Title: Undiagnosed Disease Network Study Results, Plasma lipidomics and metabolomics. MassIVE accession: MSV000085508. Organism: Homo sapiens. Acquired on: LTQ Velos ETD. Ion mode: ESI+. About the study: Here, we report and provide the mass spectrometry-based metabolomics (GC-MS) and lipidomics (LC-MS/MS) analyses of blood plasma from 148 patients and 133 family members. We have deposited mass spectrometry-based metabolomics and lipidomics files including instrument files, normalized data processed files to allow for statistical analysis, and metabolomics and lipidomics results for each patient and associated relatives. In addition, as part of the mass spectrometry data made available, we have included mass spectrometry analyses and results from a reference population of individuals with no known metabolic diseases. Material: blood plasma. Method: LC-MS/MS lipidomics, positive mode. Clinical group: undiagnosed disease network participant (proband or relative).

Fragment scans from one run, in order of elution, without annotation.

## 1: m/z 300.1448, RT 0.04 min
over 33%	282.2818; 283.2293
8 to 33%	108.9710; 178.1944; 188.0056; 198.1306; 213.1266; 237.1853; 256.2181; 259.1359

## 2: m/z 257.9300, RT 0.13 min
over 33%	240.2546; 241.1096
8 to 33%	99.0870; 116.9902; 173.1601; 176.0418; 216.9419; 226.1204; 235.0125; 239.1889

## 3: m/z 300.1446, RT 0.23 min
over 33%	282.0979; 283.1109
8 to 33%	255.1064; 264.1371
up to 8%	140.0035; 190.1597; 194.2412; 207.2380; 240.8384; 258.0409

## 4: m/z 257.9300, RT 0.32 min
over 33%	98.9397; 217.0099; 240.2340; 241.1495
8 to 33%	97.9840; 106.0389; 117.1351; 151.0099; 182.9078; 230.2674

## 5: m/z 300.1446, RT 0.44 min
over 33%	282.0578; 283.0492
8 to 33%	239.9078; 262.2621
up to 8%	72.0831; 76.0310; 241.0779; 258.1451; 265.1400; 272.1932

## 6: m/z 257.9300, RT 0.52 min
over 33%	217.0388; 240.1655; 241.0994
8 to 33%	99.0339; 158.9535; 182.7857; 183.9570; 197.1144; 210.1199; 215.0358

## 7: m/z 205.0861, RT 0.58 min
over 33%	148.9829; 187.2020
8 to 33%	95.0046; 105.0586; 123.1618; 134.9630; 161.2080; 163.0911
up to 8%	111.0493; 137.1259

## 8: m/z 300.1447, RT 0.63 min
over 33%	283.1019
8 to 33%	202.0119; 237.2217; 243.2502; 259.1917; 272.1103; 282.1017
up to 8%	150.1547; 191.9345; 264.3032

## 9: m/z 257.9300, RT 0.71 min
over 33%	216.9889; 241.2084
8 to 33%	99.0630; 183.1859; 186.1707; 198.0695; 214.9510; 239.1506; 240.1569; 242.0724

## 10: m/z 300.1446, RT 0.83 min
over 33%	282.1936; 283.1477
8 to 33%	139.0732; 225.1124; 239.1352; 240.1438; 240.8575; 256.1896; 264.1654; 271.9832

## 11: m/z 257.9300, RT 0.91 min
over 33%	215.9024; 216.9347; 239.1899; 240.1227
8 to 33%	98.8958; 123.0754; 182.9842; 198.2024; 217.9282; 235.0235

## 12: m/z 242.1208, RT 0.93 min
over 33%	224.1091; 224.9442
8 to 33%	162.2070; 169.0835; 196.1175; 200.0970; 200.9699; 207.1099
up to 8%	156.1128; 165.2121

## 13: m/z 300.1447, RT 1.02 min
over 33%	283.1039
8 to 33%	135.0873; 254.1750; 264.9540; 282.2526
up to 8%	98.0861; 183.1371; 237.1781; 239.9187; 240.9973

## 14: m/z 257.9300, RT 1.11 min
over 33%	216.9532; 241.0934
8 to 33%	98.9866; 184.0508; 198.2024; 199.1234; 228.2537; 234.9611; 239.0320; 240.1566

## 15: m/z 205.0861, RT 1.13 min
over 33%	148.9641
8 to 33%	120.0017; 162.9937; 164.9550; 177.0995; 187.2112
up to 8%	120.9163; 123.0222; 146.0302; 159.0931

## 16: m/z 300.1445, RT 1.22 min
over 33%	282.3364; 283.3249
8 to 33%	180.0517; 227.1882; 240.2149; 255.1266; 265.1384; 286.1862
up to 8%	227.8691; 254.2476

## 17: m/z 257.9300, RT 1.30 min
over 33%	99.0650; 216.9044; 239.9778; 241.0694
8 to 33%	153.0897; 198.8912; 211.0574; 214.9689; 225.1760; 234.8850

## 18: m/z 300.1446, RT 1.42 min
over 33%	282.2075; 283.2548
8 to 33%	240.2652; 243.2516; 254.2172; 258.0247; 265.2183; 281.1860
up to 8%	124.0581; 153.1799

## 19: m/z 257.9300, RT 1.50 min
over 33%	217.0190; 241.2521
8 to 33%	76.0886; 98.9361; 160.0957; 175.2178; 195.1861; 215.2433; 223.1313; 229.2618

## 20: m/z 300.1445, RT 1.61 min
over 33%	258.9980; 283.0105
8 to 33%	206.0617; 240.7614; 254.2614; 255.2850; 256.0810; 268.2232; 282.1287
up to 8%	123.0429

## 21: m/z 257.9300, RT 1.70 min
over 33%	196.1663; 216.8375; 240.2067; 241.1624
8 to 33%	59.0396; 99.0287; 139.0878; 147.0537; 172.0598; 215.1090

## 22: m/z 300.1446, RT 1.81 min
over 33%	282.2435; 283.1781
8 to 33%	110.1199; 124.0521; 164.7929; 168.0767; 254.2104; 255.7757; 258.1593; 264.1364

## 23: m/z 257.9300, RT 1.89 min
over 33%	216.9500; 239.0503; 240.2212; 241.1587
8 to 33%	99.1361; 116.9516; 211.0535; 223.1524; 229.2096; 234.9550

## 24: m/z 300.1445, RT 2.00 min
over 33%	282.1194; 283.1652
8 to 33%	239.9741; 255.1610
up to 8%	137.0515; 180.8745; 199.0473; 226.2263; 254.2716; 272.2968

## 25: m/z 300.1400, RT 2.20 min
over 33%	282.1098; 283.1171
8 to 33%	168.0653; 241.0211; 244.2791; 254.2475; 255.1460; 265.1507; 285.1539
up to 8%	253.2375

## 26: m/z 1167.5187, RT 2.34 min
over 33%	297.1234; 583.2557
8 to 33%	299.1397; 584.2590
up to 8%	298.1294; 585.2684

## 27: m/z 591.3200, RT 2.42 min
over 33%	301.1937; 343.2098; 466.2669; 468.2573
8 to 33%	303.1537; 467.2761
up to 8%	465.2685

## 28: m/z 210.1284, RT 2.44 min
over 33%	192.0960; 193.1021
8 to 33%	150.0854; 191.0898
up to 8%	149.0791; 151.0917; 163.1169; 164.1231

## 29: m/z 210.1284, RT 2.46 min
over 33%	192.0620; 193.0343
8 to 33%	191.0822

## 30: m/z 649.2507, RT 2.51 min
over 33%	299.1148; 428.1891; 631.3011
8 to 33%	301.1519; 326.1452; 427.2035; 429.2262; 445.1594; 531.2642
up to 8%	589.2255

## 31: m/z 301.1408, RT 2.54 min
over 33%	301.1431
8 to 33%	240.2328; 255.1132
up to 8%	136.9312; 241.0972; 245.0785; 283.1080

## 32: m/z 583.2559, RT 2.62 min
over 33%	297.1488; 583.2482
8 to 33%	299.1321; 565.2382; 566.2385
up to 8%	539.1951

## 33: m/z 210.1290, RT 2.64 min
over 33%	192.0960; 193.1022
8 to 33%	150.0853; 191.0898
up to 8%	149.0792; 151.0916; 164.1235

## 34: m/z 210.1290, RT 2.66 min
over 33%	192.0972; 193.0726
8 to 33%	191.1026

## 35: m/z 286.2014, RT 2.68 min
over 33%	204.1067; 227.0746
8 to 33%	84.9663
up to 8%	104.9913; 125.0137

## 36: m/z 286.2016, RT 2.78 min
over 33%	204.1136; 227.0407
8 to 33%	84.9611
up to 8%	104.9277; 125.0647; 253.9612

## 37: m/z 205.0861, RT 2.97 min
over 33%	148.9163
8 to 33%	147.1103; 187.0388; 188.0424
up to 8%	104.0650; 135.1207; 163.0953; 164.0873

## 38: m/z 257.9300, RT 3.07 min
over 33%	198.1214
8 to 33%	155.2048; 159.0650; 197.1313; 216.1964; 217.0282; 240.1335; 241.2002
up to 8%	98.9273; 239.2912

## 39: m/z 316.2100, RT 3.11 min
over 33%	216.0638
8 to 33%	102.0337; 176.0170; 256.1207
up to 8%	84.9838; 184.2192; 257.1359; 260.1024

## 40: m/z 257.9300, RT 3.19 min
over 33%	90.9959; 198.1357; 216.2544; 216.9765; 235.0951; 239.1559; 240.1656; 241.1677
8 to 33%	197.0632; 213.1263

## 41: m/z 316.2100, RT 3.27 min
over 33%	257.1217
8 to 33%	85.1050; 216.0771; 256.1401; 299.1856
up to 8%	155.1039; 175.9893; 255.1430; 298.2038

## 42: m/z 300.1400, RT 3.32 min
over 33%	283.0900
8 to 33%	99.0244; 241.1392
up to 8%	161.9359; 168.0402; 170.1494; 254.2542; 256.2759

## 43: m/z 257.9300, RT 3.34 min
over 33%	85.0937; 216.9568; 239.1531; 240.1774; 241.0823
8 to 33%	147.0547; 181.0351; 195.9684; 229.1459; 230.2897

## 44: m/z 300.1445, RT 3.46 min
over 33%	283.1573
8 to 33%	168.1261; 255.1482; 282.1757
up to 8%	123.1194; 157.1633; 169.1828; 172.0756; 200.1187; 265.1977

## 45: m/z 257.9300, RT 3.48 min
over 33%	85.0557; 216.8315; 239.1646; 240.1101; 241.2247
8 to 33%	156.1307; 187.2290; 197.9608; 229.1082; 230.0964

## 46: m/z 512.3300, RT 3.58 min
over 33%	104.1069; 184.0735; 512.3347
8 to 33%	494.3247
up to 8%	431.7873

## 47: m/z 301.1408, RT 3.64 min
over 33%	301.1439
8 to 33%	240.2326

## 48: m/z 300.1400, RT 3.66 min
over 33%	282.1840; 283.2223
8 to 33%	200.2420; 212.2365; 229.0588; 240.1926; 240.9695; 243.1436; 265.3265
up to 8%	168.1616

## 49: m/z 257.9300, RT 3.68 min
over 33%	158.1038; 159.1543; 211.1664; 216.8782; 239.2033; 240.2404; 241.2166
8 to 33%	180.1091; 215.0754; 223.1615

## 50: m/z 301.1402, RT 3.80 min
over 33%	301.1437
8 to 33%	240.2326

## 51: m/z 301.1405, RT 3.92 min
over 33%	301.1437
8 to 33%	240.2325

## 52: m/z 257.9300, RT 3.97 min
over 33%	216.8412; 226.2127; 239.2263; 240.3025; 241.1864
8 to 33%	112.1448; 149.1857; 158.0138; 158.9545; 223.2515

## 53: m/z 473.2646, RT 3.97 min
over 33%	119.0855; 357.1476; 371.1628; 437.3442; 455.3521
8 to 33%	135.1151; 205.1901; 393.7971; 413.3454; 470.8921

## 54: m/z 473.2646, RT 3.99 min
over 33%	437.3247; 455.2820
8 to 33%	371.1206; 377.2191; 415.2188; 454.2495; 456.2983
up to 8%	306.8129; 357.2184; 399.1772

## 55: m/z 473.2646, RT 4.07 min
over 33%	455.3015
8 to 33%	277.3338; 306.7735; 371.0773; 375.0852; 396.1716; 413.1923; 415.1351; 431.7677; 437.3352

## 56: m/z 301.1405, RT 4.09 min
over 33%	301.1429
8 to 33%	240.2325

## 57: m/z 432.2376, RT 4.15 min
over 33%	396.2776; 414.3030; 415.2046
8 to 33%	320.9783; 377.1832
up to 8%	279.1730; 322.9319; 376.3925; 378.3015; 395.3605

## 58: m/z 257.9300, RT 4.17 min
over 33%	216.9061; 241.2312
8 to 33%	160.0861; 161.1241; 197.1800; 200.1354; 215.0833; 226.1166; 229.1712; 238.2699

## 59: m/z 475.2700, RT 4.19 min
over 33%	457.1949
8 to 33%	149.0760; 376.8943; 415.3283; 416.2286; 419.3757; 431.4245; 438.7134; 439.4306; 458.2954

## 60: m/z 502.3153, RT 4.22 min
over 33%	264.2049; 415.1963; 484.4857; 485.2479
8 to 33%	262.9327; 442.9834; 447.1602; 455.0150; 467.2898; 493.9654
